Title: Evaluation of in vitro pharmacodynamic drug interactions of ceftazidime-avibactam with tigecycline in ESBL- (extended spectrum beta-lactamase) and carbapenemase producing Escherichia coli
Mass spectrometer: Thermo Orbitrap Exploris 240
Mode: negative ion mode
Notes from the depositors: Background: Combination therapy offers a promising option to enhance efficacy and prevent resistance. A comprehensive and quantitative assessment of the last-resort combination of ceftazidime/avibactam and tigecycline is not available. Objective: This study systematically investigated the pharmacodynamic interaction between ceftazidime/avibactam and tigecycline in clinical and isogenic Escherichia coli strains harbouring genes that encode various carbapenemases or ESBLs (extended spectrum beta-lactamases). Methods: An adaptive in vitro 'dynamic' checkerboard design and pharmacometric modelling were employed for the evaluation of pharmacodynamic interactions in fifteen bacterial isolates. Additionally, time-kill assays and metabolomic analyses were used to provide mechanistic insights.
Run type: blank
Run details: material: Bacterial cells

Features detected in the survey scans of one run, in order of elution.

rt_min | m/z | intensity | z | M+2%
7.77 | 236.971 | 2.3e5 | - | -
7.77 | 180.957 | 1.9e5 | - | -
7.77 | 251.839 | 1.4e5 | - | -
7.77 | 201.855 | 1.3e5 | - | -
7.77 | 276.714 | 1.1e5 | - | -
7.77 | 143.992 | 1.0e5 | - | -
7.77 | 358.823 | 8.1e4 | - | -
7.77 | 186.906 | 7.5e4 | - | -
7.77 | 233.828 | 6.8e4 | - | -
7.77 | 257.785 | 6.8e4 | - | -
7.77 | 278.770 | 6.5e4 | - | -
7.78 | 147.947 | 2.9e5 | - | -
7.79 | 134.865 | 1.5e6 | - | -
7.79 | 231.829 | 7.7e4 | - | -
7.79 | 267.748 | 7.3e4 | - | -
7.79 | 181.927 | 6.1e4 | - | -
7.80 | 189.838 | 3.0e5 | - | -
7.80 | 328.665 | 7.6e4 | - | -
7.80 | 299.006 | 7.3e4 | - | -
7.80 | 274.716 | 7.0e4 | - | -
7.80 | 196.994 | 5.9e4 | - | -
7.81 | 136.863 | 1.0e6 | - | -
7.81 | 88.040 | 6.1e4 | - | -
7.82 | 178.816 | 1.9e5 | - | -
7.82 | 176.818 | 1.3e5 | - | -
7.83 | 83.025 | 4.6e5 | - | -
7.83 | 91.030 | 7.1e4 | - | -
7.84 | 89.024 | 8.6e5 | - | -
7.84 | 123.902 | 5.8e5 | - | -
7.84 | 168.836 | 3.4e5 | - | -
7.84 | 232.976 | 1.8e5 | - | -
7.84 | 115.040 | 1.5e5 | - | -
7.84 | 157.087 | 8.9e4 | - | -
7.86 | 173.831 | 1.4e5 | - | -
7.89 | 195.855 | 1.7e6 | - | -
7.89 | 89.024 | 8.6e5 | - | -
7.89 | 201.848 | 3.5e5 | - | -
7.89 | 125.900 | 3.2e5 | - | -
7.89 | 216.925 | 8.5e4 | - | -
7.89 | 218.922 | 6.4e4 | - | -
7.89 | 194.878 | 6.2e4 | - | -
7.90 | 136.863 | 1.7e6 | - | -
7.90 | 174.829 | 1.5e6 | - | -
7.90 | 123.902 | 7.8e5 | - | -
7.90 | 174.827 | 6.1e5 | 1 | 88
7.90 | 169.834 | 2.2e5 | - | -
7.90 | 178.823 | 7.2e4 | - | -
7.90 | 192.881 | 6.6e4 | - | -
7.91 | 167.837 | 2.6e5 | - | -
7.91 | 127.898 | 1.3e5 | - | -
7.91 | 171.832 | 9.4e4 | - | -
7.91 | 162.839 | 6.4e4 | - | -
7.92 | 185.896 | 6.7e4 | - | -
7.92 | 203.845 | 5.8e4 | - | -
7.93 | 175.829 | 1.3e5 | - | -
7.93 | 132.870 | 1.2e5 | - | -
7.93 | 200.850 | 8.3e4 | - | -
7.95 | 170.838 | 5.9e4 | - | -
7.96 | 125.900 | 2.1e5 | - | -
7.97 | 172.832 | 3.9e5 | - | -
7.99 | 156.991 | 8.2e5 | - | -
8.00 | 83.025 | 4.9e5 | - | -
8.00 | 106.041 | 3.8e5 | - | -
8.00 | 91.030 | 7.0e4 | - | -
8.02 | 136.863 | 1.6e6 | - | -
8.03 | 146.966 | 1.4e6 | - | -
8.03 | 87.009 | 1.4e5 | - | -
8.04 | 125.900 | 2.8e5 | - | -
8.05 | 183.898 | 2.0e5 | - | -
8.06 | 60.020 | 1.0e5 | - | -
8.07 | 123.902 | 8.5e5 | 1 | 36
8.07 | 310.733 | 2.8e5 | - | -
8.07 | 223.791 | 6.5e4 | - | -
8.07 | 61.021 | 6.5e4 | - | -
8.08 | 89.024 | 8.1e5 | - | -
8.08 | 172.832 | 2.8e5 | - | -
8.10 | 158.911 | 7.5e4 | - | -
8.11 | 146.966 | 1.5e6 | - | -
8.18 | 125.900 | 3.2e5 | - | -
8.18 | 98.025 | 7.5e4 | - | -
8.19 | 146.966 | 1.5e6 | - | -
8.20 | 223.791 | 6.8e4 | - | -
8.21 | 83.025 | 4.3e5 | - | -
8.21 | 132.870 | 1.3e5 | - | -
8.22 | 176.826 | 3.0e5 | - | -
8.22 | 75.009 | 1.6e5 | - | -
8.24 | 136.863 | 1.7e6 | - | -
8.24 | 91.030 | 7.5e4 | - | -
8.26 | 123.902 | 8.5e5 | 1 | 37
8.26 | 185.896 | 7.5e4 | - | -
8.26 | 201.855 | 6.4e4 | - | -
8.27 | 175.828 | 8.3e4 | - | -
8.28 | 172.832 | 3.7e5 | - | -
8.28 | 127.898 | 1.3e5 | - | -
8.31 | 123.902 | 8.3e5 | - | -
8.32 | 146.966 | 1.5e6 | - | -
8.39 | 170.837 | 7.6e4 | - | -
8.40 | 171.832 | 1.1e5 | - | -
8.41 | 156.991 | 9.5e5 | - | -
8.43 | 146.966 | 1.4e6 | - | -
8.43 | 125.900 | 3.1e5 | - | -
8.46 | 179.038 | 1.2e5 | - | -
8.46 | 198.853 | 5.8e4 | - | -
8.47 | 227.794 | 9.8e5 | - | -
8.47 | 224.802 | 7.9e4 | - | -
8.47 | 223.791 | 6.8e4 | - | -
8.47 | 130.088 | 6.8e4 | - | -
8.53 | 136.863 | 1.6e6 | - | -
8.53 | 83.025 | 4.1e5 | - | -
8.53 | 125.900 | 3.4e5 | - | -
8.53 | 173.831 | 2.8e5 | - | -
8.53 | 61.988 | 7.6e4 | - | -
8.54 | 123.902 | 8.9e5 | - | -
8.54 | 314.729 | 3.5e5 | - | -
8.54 | 137.905 | 6.3e4 | - | -
8.55 | 171.834 | 2.6e5 | - | -
8.56 | 170.836 | 1.1e5 | - | -
8.57 | 61.018 | 1.9e6 | - | -
8.58 | 156.991 | 8.2e5 | - | -
8.58 | 185.896 | 8.0e4 | - | -
8.58 | 222.804 | 7.1e4 | - | -
8.61 | 201.848 | 1.4e5 | - | -
8.62 | 123.902 | 9.0e5 | - | -
8.63 | 89.024 | 7.4e5 | - | -
8.63 | 132.870 | 1.5e5 | - | -
8.63 | 223.805 | 7.7e4 | - | -
8.64 | 125.900 | 3.1e5 | - | -
8.66 | 89.025 | 7.3e5 | - | -
8.66 | 223.791 | 8.9e4 | - | -
8.67 | 176.826 | 4.0e5 | - | -
8.68 | 91.030 | 7.1e4 | - | -
8.69 | 136.863 | 1.6e6 | - | -
8.69 | 125.900 | 3.2e5 | - | -
8.69 | 316.727 | 1.4e5 | - | -
8.69 | 221.804 | 1.1e5 | - | -
8.69 | 185.896 | 6.7e4 | - | -
8.70 | 61.018 | 1.9e6 | - | -
8.70 | 123.902 | 9.1e5 | - | -
8.70 | 73.030 | 3.1e5 | - | -
8.70 | 106.041 | 2.1e5 | - | -
8.72 | 167.837 | 1.2e6 | - | -
8.73 | 223.793 | 9.1e4 | - | -
8.75 | 83.025 | 4.6e5 | - | -
8.75 | 106.041 | 1.9e5 | - | -
8.75 | 179.038 | 1.2e5 | - | -
8.79 | 174.829 | 1.1e6 | - | -
8.79 | 175.828 | 9.2e4 | - | -
8.79 | 221.794 | 5.9e4 | - | -
8.80 | 123.902 | 8.8e5 | 1 | 42
8.80 | 89.025 | 7.4e5 | - | -
8.80 | 172.832 | 3.2e5 | - | -
8.81 | 176.826 | 3.5e5 | - | -
8.83 | 169.834 | 1.5e6 | 1 | 40
8.83 | 134.895 | 4.0e5 | - | -
8.83 | 185.896 | 7.0e4 | - | -
8.84 | 61.018 | 1.9e6 | - | -
8.84 | 194.856 | 1.4e5 | - | -
8.85 | 146.966 | 9.3e5 | - | -
8.85 | 173.829 | 2.1e5 | - | -
8.85 | 196.853 | 9.6e4 | - | -
8.86 | 167.837 | 1.6e6 | 1 | -
8.87 | 156.991 | 8.1e5 | - | -
8.87 | 165.020 | 6.9e4 | - | -
8.88 | 61.018 | 1.9e6 | - | -
8.88 | 136.863 | 1.4e6 | - | -
8.91 | 121.944 | 5.9e4 | - | -
8.92 | 89.024 | 7.2e5 | - | -
8.93 | 125.900 | 3.6e5 | - | -
8.96 | 61.018 | 1.9e6 | - | -
8.96 | 142.020 | 3.8e5 | - | -
8.96 | 203.940 | 6.6e4 | - | -
8.97 | 127.001 | 1.3e6 | 1 | -
8.97 | 125.900 | 4.1e5 | - | -
8.97 | 125.899 | 2.5e5 | - | -
8.97 | 223.020 | 2.2e5 | 1 | -
8.97 | 305.023 | 1.6e5 | - | -
8.97 | 116.973 | 1.3e5 | - | -
8.97 | 155.874 | 1.0e5 | - | -
8.97 | 143.992 | 9.3e4 | - | -
8.97 | 403.001 | 5.6e4 | - | -
8.97 | 291.008 | 5.6e4 | - | -
8.97 | 118.970 | 5.6e4 | - | -
8.98 | 83.025 | 4.6e5 | - | -
8.98 | 106.041 | 2.4e5 | - | -
8.98 | 387.027 | 9.4e4 | - | -
8.99 | 123.902 | 1.1e6 | - | -
9.00 | 170.833 | 2.7e5 | - | -
9.01 | 119.947 | 1.7e5 | - | -
9.02 | 168.836 | 6.1e5 | - | -
9.02 | 223.793 | 7.3e4 | - | -
9.04 | 89.024 | 6.6e5 | - | -
9.06 | 61.018 | 1.9e6 | - | -
9.06 | 170.833 | 1.9e6 | - | -
9.06 | 168.836 | 1.3e6 | - | -
9.07 | 185.896 | 6.1e4 | - | -
9.09 | 123.902 | 9.8e5 | - | -
9.09 | 91.030 | 7.0e4 | - | -
9.10 | 168.836 | 1.6e6 | - | -
9.10 | 167.837 | 5.9e5 | - | -
9.11 | 89.025 | 7.0e5 | - | -
9.13 | 136.892 | 2.3e5 | - | -
9.13 | 174.827 | 2.1e5 | 1 | 86
9.13 | 199.851 | 6.0e4 | - | -
9.15 | 194.906 | 4.5e5 | - | -
9.15 | 125.900 | 4.3e5 | - | -
9.15 | 73.030 | 3.3e5 | - | -
9.15 | 195.855 | 2.9e5 | - | -
9.15 | 179.038 | 1.3e5 | - | -
9.15 | 201.848 | 7.3e4 | - | -
9.16 | 236.953 | 2.4e5 | - | -
9.16 | 127.898 | 1.8e5 | - | -
9.16 | 199.849 | 9.8e4 | - | -
9.17 | 168.836 | 1.7e6 | - | -
9.17 | 167.837 | 8.0e5 | - | -
9.17 | 135.895 | 1.6e5 | - | -
9.17 | 173.831 | 1.2e5 | - | -
9.17 | 173.829 | 1.0e5 | - | -
9.17 | 195.906 | 8.2e4 | - | -
9.17 | 132.900 | 6.9e4 | - | -
9.18 | 116.929 | 5.2e5 | - | -
9.18 | 136.892 | 4.4e5 | - | -
9.19 | 134.895 | 1.3e6 | - | -
9.20 | 172.830 | 1.2e6 | - | -
9.20 | 156.991 | 8.0e5 | - | -
9.20 | 169.834 | 7.2e5 | 1 | 42
9.20 | 174.829 | 5.1e5 | - | -
9.20 | 197.852 | 3.5e5 | - | -
9.20 | 158.939 | 2.5e5 | - | -
9.20 | 194.856 | 7.8e4 | - | -
9.20 | 272.883 | 7.6e4 | - | -
9.20 | 117.929 | 6.0e4 | - | -
9.21 | 123.902 | 1.0e6 | 1 | 39
9.24 | 127.001 | 4.3e5 | - | -
9.24 | 179.038 | 1.1e5 | - | -
9.27 | 106.041 | 1.6e5 | - | -
9.29 | 61.018 | 1.9e6 | - | -
9.31 | 146.966 | 1.9e6 | - | -
9.33 | 127.001 | 4.0e5 | - | -
9.35 | 91.030 | 7.2e4 | - | -
9.39 | 61.018 | 1.9e6 | - | -
9.39 | 125.900 | 3.7e5 | - | -
9.39 | 73.030 | 3.7e5 | - | -
9.40 | 156.991 | 7.2e5 | - | -
9.42 | 127.001 | 4.1e5 | - | -
9.43 | 176.826 | 1.2e5 | - | -
9.48 | 136.863 | 1.3e6 | - | -
9.48 | 123.902 | 9.7e5 | - | -
9.48 | 156.991 | 7.2e5 | - | -
9.53 | 61.018 | 1.9e6 | - | -
9.55 | 83.025 | 4.9e5 | 1 | -
9.55 | 106.041 | 2.6e5 | - | -
9.55 | 176.826 | 8.9e4 | - | -
9.57 | 61.018 | 1.9e6 | - | -
9.57 | 136.863 | 1.3e6 | - | -
9.57 | 123.902 | 9.4e5 | - | -
9.57 | 89.025 | 6.9e5 | - | -
9.57 | 185.896 | 6.9e4 | - | -
9.58 | 127.001 | 4.3e5 | - | -
9.61 | 123.902 | 8.9e5 | - | -
9.62 | 170.833 | 1.2e6 | 1 | -
9.62 | 156.991 | 6.8e5 | - | -
9.62 | 176.826 | 7.6e4 | - | -
9.64 | 156.991 | 6.0e5 | - | -
9.67 | 61.018 | 1.9e6 | - | -
9.67 | 123.902 | 8.9e5 | - | -
9.69 | 61.018 | 1.9e6 | - | -
9.70 | 136.863 | 1.2e6 | - | -
9.73 | 123.902 | 9.4e5 | - | -
9.73 | 176.826 | 9.1e4 | - | -
9.74 | 136.863 | 1.3e6 | - | -
9.76 | 236.759 | 2.0e5 | - | -
9.77 | 106.041 | 4.9e5 | - | -
9.77 | 179.038 | 1.4e5 | - | -
9.77 | 124.052 | 6.4e4 | - | -
9.77 | 171.833 | 6.3e4 | - | -
9.80 | 89.024 | 7.1e5 | - | -
9.81 | 61.018 | 1.9e6 | - | -
9.81 | 123.902 | 9.4e5 | - | -
9.81 | 168.836 | 6.4e5 | - | -
9.83 | 136.863 | 1.4e6 | - | -
9.86 | 89.025 | 6.4e5 | - | -
9.86 | 187.098 | 6.5e4 | - | -
9.87 | 230.766 | 5.2e5 | - | -
9.89 | 127.001 | 4.0e5 | - | -
9.89 | 83.025 | 3.9e5 | - | -
9.90 | 232.764 | 8.1e5 | - | -
9.90 | 156.991 | 6.2e5 | - | -
9.91 | 179.038 | 1.3e5 | - | -
9.92 | 61.018 | 1.9e6 | - | -
9.92 | 123.902 | 9.7e5 | - | -
9.93 | 125.900 | 3.8e5 | - | -
9.93 | 106.041 | 3.0e5 | - | -
9.93 | 131.035 | 5.9e4 | - | -
9.94 | 223.793 | 6.9e4 | - | -
9.97 | 106.041 | 5.9e5 | - | -
9.97 | 203.940 | 1.3e5 | - | -
9.97 | 132.057 | 6.2e4 | - | -
9.97 | 205.937 | 6.0e4 | - | -
9.98 | 132.870 | 1.1e5 | - | -
9.98 | 176.826 | 6.8e4 | - | -
10.01 | 89.025 | 6.0e5 | - | -
10.03 | 61.018 | 1.9e6 | - | -
10.03 | 180.924 | 8.6e5 | - | -
10.04 | 234.762 | 5.1e5 | - | -
10.06 | 83.025 | 6.3e5 | - | -
10.06 | 106.041 | 3.7e5 | - | -
10.06 | 65.015 | 3.2e5 | - | -
10.08 | 123.902 | 9.6e5 | 1 | -
10.08 | 179.038 | 1.3e5 | - | -
10.13 | 136.863 | 1.2e6 | - | -
10.13 | 123.902 | 9.6e5 | - | -
10.14 | 170.833 | 9.8e5 | - | -
10.14 | 156.991 | 6.1e5 | - | -
10.16 | 89.025 | 6.0e5 | - | -
10.17 | 170.833 | 9.5e5 | - | -
10.18 | 162.940 | 6.6e4 | - | -
10.20 | 136.863 | 1.1e6 | - | -
10.23 | 123.902 | 9.7e5 | - | -
10.27 | 136.863 | 1.1e6 | - | -
10.28 | 125.899 | 2.7e5 | - | -
10.31 | 136.863 | 1.2e6 | - | -
10.33 | 61.021 | 5.8e4 | - | -
10.34 | 176.826 | 7.9e4 | - | -
10.35 | 106.041 | 4.2e5 | - | -
10.35 | 61.988 | 1.2e5 | - | -
10.35 | 201.855 | 6.0e4 | - | -
10.36 | 123.902 | 1.0e6 | - | -
10.36 | 73.030 | 3.9e5 | - | -
10.37 | 136.863 | 1.1e6 | - | -
10.37 | 170.833 | 1.0e6 | - | -
10.37 | 176.826 | 7.3e4 | - | -
10.38 | 125.900 | 4.0e5 | - | -
10.42 | 156.991 | 6.0e5 | - | -
10.43 | 170.833 | 1.1e6 | - | -
10.43 | 123.902 | 9.8e5 | - | -
10.43 | 127.001 | 3.5e5 | - | -
10.44 | 155.002 | 4.3e5 | - | -
10.46 | 223.794 | 9.8e4 | - | -
10.47 | 83.025 | 4.3e5 | - | -
10.47 | 176.826 | 8.1e4 | - | -
10.48 | 123.902 | 9.9e5 | - | -
10.48 | 136.863 | 8.8e5 | - | -
10.48 | 155.002 | 4.2e5 | - | -
10.48 | 106.041 | 1.6e5 | - | -
10.50 | 167.837 | 5.6e5 | - | -
10.53 | 60.018 | 1.0e5 | - | -
10.53 | 176.826 | 8.2e4 | - | -
10.54 | 170.833 | 1.2e6 | - | -
10.54 | 136.863 | 8.9e5 | - | -
10.54 | 168.836 | 7.3e5 | - | -
10.54 | 125.900 | 4.2e5 | - | -
10.55 | 61.018 | 1.9e6 | - | -
10.57 | 61.018 | 1.9e6 | - | -
10.57 | 146.966 | 1.8e6 | - | -
10.57 | 168.836 | 7.0e5 | - | -
10.58 | 123.902 | 1.1e6 | - | -
10.58 | 91.030 | 7.0e4 | - | -
10.61 | 179.038 | 1.4e5 | - | -
10.63 | 60.017 | 1.1e5 | - | -
10.64 | 146.966 | 1.8e6 | - | -
10.65 | 123.902 | 1.2e6 | - | -
10.65 | 156.991 | 5.4e5 | - | -
10.65 | 73.030 | 3.9e5 | - | -
10.66 | 176.826 | 7.4e4 | - | -
10.70 | 61.018 | 1.8e6 | - | -
10.70 | 173.082 | 6.0e4 | - | -
10.72 | 123.902 | 1.2e6 | - | -
10.72 | 83.025 | 5.3e5 | - | -
10.72 | 156.991 | 5.1e5 | - | -
10.72 | 106.041 | 3.8e5 | - | -
10.73 | 194.906 | 8.1e5 | - | -
10.73 | 179.038 | 1.5e5 | - | -
10.77 | 176.826 | 7.6e4 | - | -
10.78 | 146.966 | 1.7e6 | - | -
10.78 | 136.863 | 7.9e5 | - | -
10.78 | 167.837 | 7.5e5 | - | -
10.79 | 176.844 | 8.3e4 | - | -
10.79 | 180.840 | 6.0e4 | - | -
10.80 | 168.836 | 7.0e5 | - | -
10.80 | 89.024 | 6.1e5 | - | -
10.80 | 155.002 | 4.8e5 | - | -
10.81 | 176.826 | 7.5e4 | - | -
10.82 | 60.020 | 8.0e4 | - | -
10.83 | 116.929 | 7.0e5 | - | -
10.85 | 83.025 | 4.8e5 | - | -
10.86 | 61.018 | 1.9e6 | - | -
10.86 | 73.030 | 3.9e5 | - | -
10.89 | 167.837 | 6.9e5 | - | -
10.89 | 89.024 | 5.5e5 | - | -
10.90 | 176.826 | 7.1e4 | - | -
10.91 | 106.041 | 4.2e5 | - | -
10.92 | 61.018 | 1.9e6 | - | -
10.93 | 123.902 | 1.2e6 | - | -
10.93 | 136.863 | 7.4e5 | - | -
10.93 | 116.929 | 7.2e5 | - | -
10.94 | 61.018 | 1.8e6 | - | -
10.94 | 155.002 | 4.9e5 | - | -
10.94 | 136.892 | 3.2e5 | - | -
10.95 | 170.833 | 1.1e6 | - | -
10.95 | 89.024 | 5.3e5 | - | -
